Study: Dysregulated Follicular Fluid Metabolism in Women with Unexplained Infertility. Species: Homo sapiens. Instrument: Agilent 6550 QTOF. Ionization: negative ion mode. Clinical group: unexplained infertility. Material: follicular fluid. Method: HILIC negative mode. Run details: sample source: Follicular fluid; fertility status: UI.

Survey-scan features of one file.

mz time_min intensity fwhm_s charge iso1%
859.0252 19.72 6.2e2 40 - -
215.0285 19.72 6.1e2 23 - -
747.0041 19.72 6.1e2 39 - -
215.0049 19.72 6.0e2 44 - -
681.0079 19.72 6.0e2 56 - -
566.9980 19.72 6.0e2 33 - -
325.0560 19.72 5.9e2 31 - -
745.5259 19.72 5.8e2 57 - -
676.9904 19.72 5.8e2 33 - -
955.0153 19.72 5.5e2 90 - -
489.1535 19.78 1.1e3 314 - -
467.3047 19.78 8.8e2 119 - -
177.0374 19.78 7.6e2 64 - -
657.0000 19.78 7.5e2 167 - -
589.0015 19.78 7.3e2 73 - -
911.0020 19.78 6.4e2 33 - -
903.0069 19.78 6.4e2 29 - -
665.0089 19.78 6.1e2 31 - -
544.2026 19.78 5.8e2 37 - -
979.0253 19.78 5.5e2 50 - -
526.9823 19.78 5.4e2 23 - -
245.0922 19.78 5.3e2 34 - -
528.2163 19.84 1.0e3 207 - -
360.1007 19.84 9.1e2 68 - -
343.0669 19.84 8.6e2 56 - -
857.0041 19.84 6.8e2 58 - -
425.2515 19.84 6.8e2 44 - -
415.1398 19.84 6.6e2 20 - -
377.2507 19.84 6.0e2 50 - -
691.0079 19.84 5.9e2 27 - -
576.9934 19.84 5.3e2 28 - -
556.9864 19.84 5.3e2 19 - -
428.1204 19.88 1.0e3 158 - -
628.9927 19.88 7.7e2 92 - -
495.2951 19.88 7.6e2 184 - -
608.9853 19.88 7.3e2 43 - -
457.3101 19.88 6.5e2 57 - -
784.9993 19.95 8.0e2 58 - -
351.0876 19.95 7.5e2 23 - -
854.9971 19.95 7.4e2 25 - -
687.0073 19.95 7.1e2 23 - -
390.3071 19.95 6.3e2 61 - -
404.1328 19.95 6.1e2 62 - -
367.0502 19.95 5.9e2 26 - -
637.0655 19.95 5.6e2 46 - -
559.1982 19.95 4.8e2 24 - -
307.0296 20.00 1.1e3 58 - -
735.4467 20.00 8.1e2 169 - -
617.0556 20.00 7.8e2 24 - -
603.0028 20.00 7.6e2 105 - -
721.0061 20.00 7.6e2 50 - -
173.0780 20.00 6.4e2 50 - -
985.0216 20.00 6.3e2 146 - -
304.0559 20.00 6.3e2 53 - -
651.0017 20.00 6.1e2 20 - -
977.0170 20.00 5.3e2 47 - -
573.0060 20.04 6.5e2 59 - -
555.0029 20.04 6.3e2 73 - -
601.0100 20.04 5.5e2 19 - -
449.1670 20.11 1.1e3 172 - -
658.9993 20.11 7.5e2 39 - -
783.3777 20.11 7.4e2 182 - -
442.0991 20.16 8.2e2 46 - -
481.1286 20.16 7.9e2 18 - -
193.0508 20.16 7.3e2 121 - -
683.0092 20.16 7.3e2 32 - -
999.0252 20.16 5.4e2 36 - -
401.1261 20.20 1.2e3 201 - -
473.1653 20.20 1.2e3 111 - -
182.9848 20.20 1.0e3 100 - -
697.0054 20.20 7.7e2 34 - -
125.9429 20.20 6.5e2 20 - -
173.0424 20.20 6.5e2 22 - -
646.2355 20.22 9.8e2 165 - -
419.1192 20.22 8.5e2 152 - -
544.2020 20.22 7.0e2 22 - -
631.4976 20.22 7.0e2 195 - -
573.2401 20.22 6.9e2 83 - -
432.1359 20.22 6.8e2 11 - -
612.9991 20.22 6.1e2 10 - -
467.3062 20.28 8.2e2 32 - -
993.0095 20.28 6.8e2 38 - -
544.9997 20.28 6.5e2 18 - -
813.0122 20.34 9.6e2 166 - -
671.0035 20.34 8.6e2 63 - -
828.9994 20.34 8.5e2 16 - -
773.5585 20.34 7.6e2 146 - -
740.9863 20.34 7.3e2 33 - -
318.0556 20.38 1.1e3 96 - -
678.9889 20.38 1.0e3 44 - -
488.1593 20.40 7.3e2 267 - -
431.0803 20.40 6.4e2 13 - -
333.0946 20.40 6.1e2 32 - -
902.0156 20.40 5.5e2 8 - -
772.9976 20.41 1.1e3 56 - -
803.0026 20.41 1.0e3 50 - -
636.9927 20.41 8.9e2 19 - -
126.0276 20.48 1.4e3 198 - -
710.9960 20.48 1.4e3 54 - -
903.0102 20.48 1.2e3 26 - -
